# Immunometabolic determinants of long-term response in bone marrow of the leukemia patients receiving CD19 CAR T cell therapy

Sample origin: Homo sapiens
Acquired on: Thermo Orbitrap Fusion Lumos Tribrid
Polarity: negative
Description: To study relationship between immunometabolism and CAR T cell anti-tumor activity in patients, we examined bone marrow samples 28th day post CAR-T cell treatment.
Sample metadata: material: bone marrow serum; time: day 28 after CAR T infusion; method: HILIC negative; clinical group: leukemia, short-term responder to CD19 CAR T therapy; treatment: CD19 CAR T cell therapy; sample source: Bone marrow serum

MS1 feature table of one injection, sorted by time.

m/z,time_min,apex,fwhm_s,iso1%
251.1289,4.54,2.7e5,35,-
202.9656,4.54,9.9e4,16,-
325.2022,4.54,7.4e4,45,-
280.0674,4.55,1.0e5,38,-
175.0976,4.57,7.5e4,33,-
215.1288,4.60,8.4e4,33,-
266.0599,4.61,1.1e5,35,-
196.0477,4.61,7.3e4,18,-
171.9864,4.62,2.0e5,39,-
215.0142,4.62,1.2e5,49,-
257.9473,4.62,8.5e4,45,-
380.2080,4.62,8.0e4,33,-
213.0171,4.63,3.0e5,47,-
194.9058,4.64,2.1e5,3,-
116.9323,4.64,1.5e5,32,-
87.0111,4.65,1.0e6,36,5
256.9689,4.67,1.7e5,26,-
257.1758,4.67,7.1e4,70,-
265.0565,4.68,1.0e6,38,-
212.9806,4.68,1.5e5,29,-
315.1272,4.68,1.4e5,28,-
264.0725,4.68,1.2e5,26,-
403.1742,4.69,9.5e4,33,-
89.0260,4.70,1.0e5,52,-
236.1054,4.72,1.1e6,66,-
294.1792,4.72,6.8e5,67,12
209.0455,4.72,6.0e5,22,-
169.0118,4.72,4.7e5,37,-
307.0049,4.72,1.1e5,21,-
142.9441,4.72,9.3e4,32,-
253.9736,4.72,9.3e4,34,-
225.0437,4.72,9.2e4,30,-
161.9136,4.72,7.3e4,30,-
290.9687,4.73,1.3e5,40,-
612.3799,4.73,7.7e4,21,-
87.0119,4.74,4.5e5,32,14
87.0137,4.74,1.2e5,20,-
147.0663,4.74,9.9e4,26,-
128.0353,4.74,8.6e4,42,-
87.0070,4.75,5.1e5,33,-
201.0265,4.75,1.0e5,13,-
115.0149,4.75,7.3e4,16,-
210.0489,4.75,7.0e4,19,-
198.0101,4.76,1.4e5,30,-
147.9465,4.76,1.2e5,47,-
610.3733,4.76,9.4e5,24,-
606.3424,4.76,4.9e5,25,-
232.0285,4.76,4.5e5,24,-
220.1468,4.76,2.9e5,67,-
630.3423,4.76,1.7e5,23,42
102.0196,4.76,1.2e5,83,-
243.1795,4.76,1.1e5,52,-
263.9498,4.76,1.1e5,43,-
392.0673,4.76,1.0e5,29,-
158.0207,4.76,8.4e4,14,-
608.3578,4.77,5.0e5,26,-
253.0930,4.77,1.5e5,16,-
290.1762,4.77,8.4e4,31,-
227.1653,4.77,7.8e4,80,-
222.1581,4.80,1.4e5,59,-
612.2620,4.80,9.4e4,51,-
165.0768,4.81,6.5e5,21,7
611.3768,4.81,2.9e5,22,-
609.3610,4.81,2.1e5,21,-
607.3455,4.81,1.7e5,25,-
632.3574,4.81,1.0e5,22,-
581.3226,4.81,8.3e4,53,-
310.1744,4.83,1.1e5,54,-
157.0367,4.83,7.7e4,48,-
239.1289,4.86,1.8e5,62,-
89.0267,4.86,8.7e4,52,-
241.1446,4.86,7.5e4,63,-
83.0251,4.89,1.1e5,44,-
284.0832,4.89,7.5e4,36,-
170.9969,4.91,1.1e5,22,-
200.0386,4.92,1.3e5,17,-
585.3528,4.93,1.6e5,36,-
225.1133,4.93,1.4e5,35,-
269.0819,4.93,1.0e5,26,-
97.0407,4.93,7.2e4,58,-
242.1762,4.94,7.4e5,66,-
121.0295,4.94,6.3e5,64,-
219.0775,4.94,1.3e5,40,-
177.0227,4.95,4.6e5,34,-
112.0153,4.96,3.4e5,65,-
179.0382,4.96,3.2e5,28,-
159.0564,4.96,2.0e5,15,-
228.1605,4.96,1.8e5,65,-
111.0312,4.96,1.2e5,55,-
206.1550,4.96,1.1e5,57,-
161.0356,4.96,1.0e5,51,-
299.2592,4.96,9.1e4,62,-
156.9909,4.96,8.1e4,35,-
183.1027,4.96,7.0e4,25,-
265.0748,4.97,2.6e5,52,-
159.0299,4.97,9.4e4,81,-
201.1133,4.97,9.3e4,40,-
532.3000,4.97,9.1e4,49,-
486.9692,4.98,1.3e5,44,-
186.1136,4.98,8.6e4,56,-
